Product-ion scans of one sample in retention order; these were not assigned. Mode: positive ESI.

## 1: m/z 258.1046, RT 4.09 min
# STRONG
239.1280	163.0759	105.0329
# MEDIUM
258.1025	243.1548	241.1414	240.1286	237.2289	220.0932	219.0914	212.2034	209.0653	197.0819	164.0768	135.0426	117.0908	109.0926	106.0370

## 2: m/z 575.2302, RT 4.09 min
# STRONG
338.1063	337.1031	261.1106
# MEDIUM
458.1758	417.7435	407.9583	366.1473	365.1277	297.0949	266.9881	227.1310	160.9908
# WEAK
528.2158	403.7363	367.1601	340.0580	179.0038	109.0656

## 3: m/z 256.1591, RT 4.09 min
# STRONG
163.0752	105.0318
# MEDIUM
246.1030	237.2133	219.2133	213.2010	212.2005	195.0411	192.1389	187.0275	171.0961	156.9381	129.0880	124.0417	123.0521	121.1072	118.0933	117.0912

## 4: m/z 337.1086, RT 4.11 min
# STRONG
337.1036
# MEDIUM
335.2204	314.0558	310.0935	271.0911	105.0294	101.0560
# WEAK
335.1750	311.1940	309.1069	281.0351	265.1816	205.0923	203.1038	177.0962	150.9826	139.0439	129.1288

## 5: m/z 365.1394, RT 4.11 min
# STRONG
365.1353
# WEAK
363.1966	347.2667	334.2334	327.1715	324.0822	319.1079	317.2090	303.2166	254.0964	251.1667	243.0992	219.0179	211.1360	167.0680	121.0416	112.0869	105.0335

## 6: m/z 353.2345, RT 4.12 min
# STRONG
353.2304
# MEDIUM
351.2150	261.2331
# WEAK
337.1991	335.1756	315.1138	310.1321	306.2469	289.1057	282.2163	281.1284	267.1637	247.1524	205.1137	174.0872	157.0977	151.1024	123.0803

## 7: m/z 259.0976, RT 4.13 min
# STRONG
257.2504	243.1270	241.1622	234.1763	224.1384	221.1566	203.1066	191.0436	177.1703	174.0663	164.0799	163.0852	147.0842	145.0248	121.1007	114.0554

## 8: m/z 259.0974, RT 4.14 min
# STRONG
259.0937	164.0789
# MEDIUM
257.2411	239.1654	233.1155	225.1437	212.0616	207.1762	206.1814	200.2320	180.9752	150.9777	139.0697	137.1349	132.0965	121.1051	105.0325	93.0683

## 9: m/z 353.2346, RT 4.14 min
# STRONG
351.6864	351.2094	351.1694	333.2961	321.7274	317.2103	297.2253	276.1761	261.2221	243.2113	217.0947	206.0644	202.0538	181.1304	163.1102	133.0673	109.1009	105.0661

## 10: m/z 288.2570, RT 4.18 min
# STRONG
253.2364	252.2308	222.2232
# MEDIUM
271.2057	270.2448	252.1761	250.2138	240.2274	235.2041	232.2116	169.1576	157.0927	130.0976	125.1292	112.0069	103.0762	98.0615	95.0836

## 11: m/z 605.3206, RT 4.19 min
# STRONG
605.3121	366.1406	365.1341	261.1077
# MEDIUM
551.0466	443.2484	376.1992	367.1436	366.1892	365.1805	311.1342	262.1092	245.0728	242.2141	238.1332	193.1214	187.1200	157.1026

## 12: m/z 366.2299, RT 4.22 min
# STRONG
360.1378	348.2088	337.2026	332.7337	331.1903	326.0682	318.0856	314.1121	303.1473	287.2289	276.2025	263.0068	258.0464	257.0909	249.0427	167.0628	162.0052	135.1119

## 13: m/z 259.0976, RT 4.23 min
# STRONG
259.0938
# WEAK
257.2487	257.1067	221.1624	219.2032	217.1444	217.1151	215.1011	215.0659	203.1773	174.0556	164.0806	163.0777	149.1362	125.0957	105.0379	101.0612	97.0598

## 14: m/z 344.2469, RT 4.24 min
# STRONG
163.0755	105.0329
# MEDIUM
326.2321	308.2682	307.1883	284.1736	251.1995	238.0933	233.1915	211.0839	181.1598	166.0927	156.9730	135.1161	113.0932	109.9832	107.0441	91.0612

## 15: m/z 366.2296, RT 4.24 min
# STRONG
366.2249	317.1571	127.1099
# MEDIUM
364.2321	364.2018	341.2651	336.2210	331.1432	289.1832	258.1024	217.1356	209.1326	179.0729	167.1296	151.0925	128.9774	121.0416	106.0691

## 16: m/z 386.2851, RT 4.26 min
# STRONG
352.2394	341.2474	339.0305	302.1336	262.1458	260.2151	250.1528	244.1945	241.1249	231.1340	231.0917	227.0620	209.1153	195.0965	165.1228	164.1227	149.0973	96.9991

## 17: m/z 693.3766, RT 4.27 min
# STRONG
690.3515	533.3201	531.3130	512.9633	500.2309	377.2308	351.2128	330.2934	220.1345	203.0551	155.0334
# MEDIUM
514.7708	463.7984	351.1383	316.1840	209.0953	186.7829	131.0883

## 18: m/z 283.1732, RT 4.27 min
# STRONG
189.1266	107.0485
# MEDIUM
267.1570	252.1160	243.2339	225.0710	221.0678	220.2142	207.1332	190.1312	175.1124	157.1275	149.1341	145.0654	133.0663	121.0683	108.0520	103.0741

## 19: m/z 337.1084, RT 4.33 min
# STRONG
337.1036
# MEDIUM
335.2150	121.0655	110.0676
# WEAK
291.1985	271.0286	257.1066	225.0530	222.0734	211.0937	209.1901	167.0832	161.0599	156.0780	129.0948	128.0599	111.0723	93.0413

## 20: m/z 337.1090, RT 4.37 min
# STRONG
337.1054
# MEDIUM
335.2025	296.0986
# WEAK
334.3078	277.2015	251.0186	228.1181	223.1006	221.1773	217.0683	203.0811	187.1010	157.0553	141.0912	133.0880	117.0714	106.0671	105.0681

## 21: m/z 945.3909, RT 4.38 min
# STRONG
511.0913	493.0807	243.0494
# MEDIUM
673.1395	512.1000	495.0870	494.0824	475.0713	395.0793	377.0711	367.0514	279.0744	273.2440	261.0583	255.2304	244.0513	109.0305	99.0054

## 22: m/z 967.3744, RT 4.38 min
# STRONG
967.3622	690.3438	689.3359
# MEDIUM
805.3353	717.3444	619.3309	533.1085	473.2327	457.2741	435.1194	371.0511	371.0136	274.9878	243.0447	237.0360	229.1704	154.0891	127.0359

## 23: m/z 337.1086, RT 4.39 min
# STRONG
337.1041
# MEDIUM
210.0757
# WEAK
317.3732	314.0522	311.1939	299.1618	295.0798	282.3365	258.1601	232.1207	216.1172	214.0555	212.0847	167.0679	157.0827	130.0730	120.9913	109.1080

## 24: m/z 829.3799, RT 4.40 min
# STRONG
395.0818	378.0750	377.0709	243.0493
# MEDIUM
557.1339	539.1224	396.0836	379.0780	261.0591	255.2316	251.0401	244.0520	127.0389
# WEAK
558.1365	359.0566	273.2438	256.2318	135.0311

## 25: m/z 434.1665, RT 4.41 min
# STRONG
434.1610	255.2313	237.2207
# MEDIUM
425.1609	321.0462	273.2399	261.0264	257.2365	256.2347	219.2111	181.1583	149.1310
# WEAK
220.2121	195.1706	185.1531	153.1308	135.1158	97.1023

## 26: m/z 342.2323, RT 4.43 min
# STRONG
324.2179	268.1929	267.1943	249.1862	200.1297	193.1564	171.1011	163.0747	105.0335
# MEDIUM
229.1237	228.1216	221.1889	189.1100	182.1193	175.1478	164.0821	131.0828	95.0860

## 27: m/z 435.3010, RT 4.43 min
# STRONG
256.2333	255.2306	237.2207
# MEDIUM
433.2492	318.1540	311.1901	307.0529	238.2248	219.2123	201.0065	199.1680	171.1377	167.1424	163.0612	149.1292	143.1048	139.1094	135.1139

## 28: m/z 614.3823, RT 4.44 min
# STRONG
302.2679	284.2574	266.2449	255.2312
# MEDIUM
337.1039	303.2715	275.2470	273.2421	267.2465	264.2346	256.2689	256.2329	236.2389	217.9803	199.0099	163.0614	145.0482	95.0836

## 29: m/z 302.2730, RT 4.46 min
# STRONG
267.2500	266.2479
# MEDIUM
284.2569	264.2313	236.2374	183.1744
# WEAK
285.2603	268.2547	254.2413	249.2222	248.2356	237.2412	234.2202	221.2230	200.1997	137.0790	95.0885	93.0548

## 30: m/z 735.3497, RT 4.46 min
# STRONG
689.3318	481.1212	457.2794	417.1073	261.0594	203.0562
# MEDIUM
690.3440	619.3295	615.2980	463.1043	458.2830	436.1210	423.1268	407.1083	405.1107	365.1019	279.0690	262.0617

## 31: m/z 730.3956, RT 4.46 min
# STRONG
730.3861	441.1263	405.1044	279.0707	261.0602	255.2292	127.0378
# MEDIUM
689.3499	481.1099	442.1288	423.1131	293.1805	280.0744	256.2396	243.0486	145.0486	135.0305	109.0267

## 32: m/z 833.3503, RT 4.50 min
# STRONG
833.3396	689.3363	457.2765
# MEDIUM
691.3415	690.3394	458.2726	449.1802	436.1085	435.1096	423.2643	397.2699	377.0712	245.0603	233.0282	224.1323	168.1052	125.0980	123.0427

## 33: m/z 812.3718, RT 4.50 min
# STRONG
539.1208	522.1114	521.1141	503.1024	377.0715	359.0608	243.0503	233.0281
# MEDIUM
540.1298	387.0910	361.0643	271.0853	256.2275	255.2316	234.0339	117.0178	109.0286	99.0070

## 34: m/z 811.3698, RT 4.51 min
# STRONG
539.1283	503.1046	377.0719	359.0615	243.0500	233.0280	215.0180
# MEDIUM
541.1166	521.1076	504.1044	378.0760	372.3030	360.0628	261.0534	255.2307	244.0546	145.0475	117.0175

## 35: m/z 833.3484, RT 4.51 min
# STRONG
833.3386	689.3271	457.2725
# MEDIUM
829.3799	801.4388	741.8568	524.1198	459.2149	458.2809	457.9290	417.0972	377.0739	355.1964	295.1089	277.0921	243.0507	137.0627	127.0410

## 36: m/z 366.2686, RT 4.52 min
# STRONG
366.2646	348.2525	334.6841	263.1389	191.1204	156.0923
# MEDIUM
349.2599	348.4272	348.1044	306.2502	299.1273	281.1749	243.2043	209.1096	181.1196	158.0710	145.0990	123.0449

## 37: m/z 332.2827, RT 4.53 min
# STRONG
149.0597
# MEDIUM
314.2667	279.2050	273.1457	271.1467	259.0810	254.0900	251.1983	221.1240	215.1799	209.1212	161.1307	153.0897	150.0609	147.0818	105.0321
# WEAK
298.2649	151.0620

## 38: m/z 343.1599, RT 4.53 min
# STRONG
163.0745
# MEDIUM
333.2670	290.1817	289.3389	283.1188	237.2197	231.0858	229.1674	227.1149	226.2090	183.1861	178.0553	169.1200	164.0754	106.0364	105.0336	104.9214	102.0632

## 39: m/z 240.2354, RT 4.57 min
# STRONG
240.2325
# MEDIUM
163.0749
# WEAK
217.1268	201.0798	200.1307	199.1081	189.1655	182.1058	164.0842	141.1479	137.0603	135.1188	129.1084	123.1155	118.0112	109.1030	106.0405	105.0332

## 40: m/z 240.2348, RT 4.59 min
# STRONG
240.2328	163.0761	105.0337
# MEDIUM
226.1193	221.1151	205.1633	197.1154	172.0859	164.0783	152.0766	149.1265	139.0087	138.0444	121.1028	116.8692	111.0095	106.0331	99.0781

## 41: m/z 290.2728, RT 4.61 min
# STRONG
288.2890	272.2579	254.2472
# MEDIUM
273.2597	255.2497	106.0855
# WEAK
274.2594	273.1884	243.2436	242.2469	237.2163	236.2376	228.2295	225.2231	224.2367	207.2096	193.1949	107.0821

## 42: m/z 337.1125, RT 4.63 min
# STRONG
335.2197	335.1829
# MEDIUM
329.1779	317.1466	277.1485	253.1685	243.1425	222.1187	187.1690	157.0777	152.9902	150.0622	149.0974	133.0994	122.0522	121.0985	95.0852	93.0414

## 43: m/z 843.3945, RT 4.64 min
# STRONG
395.0809	377.0707	243.0507
# MEDIUM
750.2753	557.1298	539.1184	529.3431	447.2734	397.0917	396.0842	379.0768	378.0733	287.2595	269.2437	261.0582	251.0400	135.0302	121.0963

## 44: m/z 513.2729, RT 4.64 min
# STRONG
513.2673
# MEDIUM
453.2436	418.2033	406.7505	230.0623	211.1308	185.1235	160.9894	143.1070
# WEAK
459.2875	457.2656	413.1598	335.2192	331.6827	293.1360	201.1277	101.0593	99.0465

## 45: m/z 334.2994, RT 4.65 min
# STRONG
332.3167	317.2899	316.2825	298.2797	149.0595	105.0332
# MEDIUM
296.0677	280.2641	260.1447	251.2308	221.0974	207.1362	203.1462	160.9927	150.0607	131.0833	128.0667	110.0563

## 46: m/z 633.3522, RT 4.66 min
# STRONG
633.3436
# MEDIUM
596.2085	472.2920	471.2964	357.2041	347.1050	344.1388	317.2881	316.2886	311.6815	311.1867	298.2729	289.1765	278.2451	269.2482	203.0479	163.0649	159.0304

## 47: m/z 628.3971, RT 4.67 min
# STRONG
316.2857	287.2568	269.2466	163.0596
# MEDIUM
609.3650	445.2233	396.7231	325.1145	317.2829	313.1671	280.2619	270.2511	234.2217	233.2238	231.8360	227.0561	223.0589	123.0806

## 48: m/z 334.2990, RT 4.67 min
# STRONG
334.2947	316.2854	149.0591	105.0323
# MEDIUM
332.3129	332.2730	314.6654	297.2491	280.2654	251.2264	248.1003	173.1387	173.1099	154.0865	126.1187	126.0963	109.1008	106.0384

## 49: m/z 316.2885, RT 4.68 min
# STRONG
280.2636	149.0599
# MEDIUM
314.1777	298.2737	281.2652	279.1959	268.2687	263.2374	251.2545	250.2533	214.2174	150.0611	123.1194	105.0310
# WEAK
261.1812	245.2210	233.1943	120.0787

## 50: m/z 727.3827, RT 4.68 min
# STRONG
441.1223	423.1119	405.1012	261.0594
# MEDIUM
442.1243	424.1115	406.1010	387.0916	279.0695	270.2526	269.2443	262.0633	244.0578	243.0483	145.0470	135.0275	127.0390
# WEAK
307.0950

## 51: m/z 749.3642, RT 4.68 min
# STRONG
703.3558	651.5712	633.3431	546.5513	471.2897	463.1052	441.1838	435.1086	424.0992	417.1097	381.1169	319.2355	286.0673	279.0749	264.9418	251.1728	122.0763	112.0511

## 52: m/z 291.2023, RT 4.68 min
# STRONG
273.1861
# MEDIUM
291.2015	275.1885	274.1913	254.1311	245.1916	220.0932	181.1624	176.0814	163.0775	160.9868	152.1575	152.1158	150.0677	133.0994	128.1049	126.1365	107.0462

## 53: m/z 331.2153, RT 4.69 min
# STRONG
316.2825	149.0605
# MEDIUM
298.2724	280.2659	280.2010	279.2112	279.1860	277.2145	239.2342	237.2228	219.2130	189.1108	172.1093	171.1001	150.0625	107.0873	105.0348	102.0559

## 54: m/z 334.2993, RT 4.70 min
# STRONG
334.2950	317.2873	316.2834	298.2754
# MEDIUM
299.2738	280.2633	251.2368	239.2387	149.0581	105.0328
# WEAK
281.2692	268.2689	150.0604	135.1167	123.0812	121.0985	121.0679	109.0967

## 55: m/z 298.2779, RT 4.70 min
# STRONG
280.2634
# MEDIUM
281.2657	278.2531	268.2668	262.2499	260.2345	257.2475	251.2632	250.2500	237.2239	197.1888	95.0895
# WEAK
283.1724	278.0396	146.0947	141.0936	118.0653	112.0785

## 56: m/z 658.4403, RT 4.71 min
# STRONG
316.2830	298.2714	280.2616
# MEDIUM
339.2669	338.2703	318.2873	317.2885	299.2733	288.2925	281.2600	278.2499	263.2502	262.2528	261.0595	260.2357	258.0738	250.2529	156.0800

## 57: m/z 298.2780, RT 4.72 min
# STRONG
280.2638
# MEDIUM
281.2648	278.2502	250.2504	248.2413	215.2139	197.1941
# WEAK
282.2363	261.1815	253.1495	248.1818	247.1742	244.8134	183.1349	177.0856	106.0671	93.9238	93.0587

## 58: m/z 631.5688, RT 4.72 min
# STRONG
316.2816	280.2622
# MEDIUM
413.0951	317.2879	299.2785	298.2717	295.1970	281.2683	260.2375	259.1098	252.2676	250.2547	249.2393	227.1311	151.1194	105.0803	96.0783	95.0841

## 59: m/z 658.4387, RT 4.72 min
# STRONG
317.2862	316.2844	298.2739	280.2635
# MEDIUM
637.5631	406.1571	399.0078	325.0672	299.2891	295.1549	288.2879	281.2774	278.2431	260.2355	255.0576	250.2517	120.1136	109.0988

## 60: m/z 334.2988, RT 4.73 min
# STRONG
332.3131	149.0589
# MEDIUM
334.2961	318.8876	315.2019	298.2728	268.1558	238.2161	237.1156	221.1565	207.1419	191.1782	183.1269	180.9618	150.0627	136.1145	105.0498	105.0334

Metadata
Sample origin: Homo sapiens
Acquired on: maXis
This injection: material: skin swab
Project: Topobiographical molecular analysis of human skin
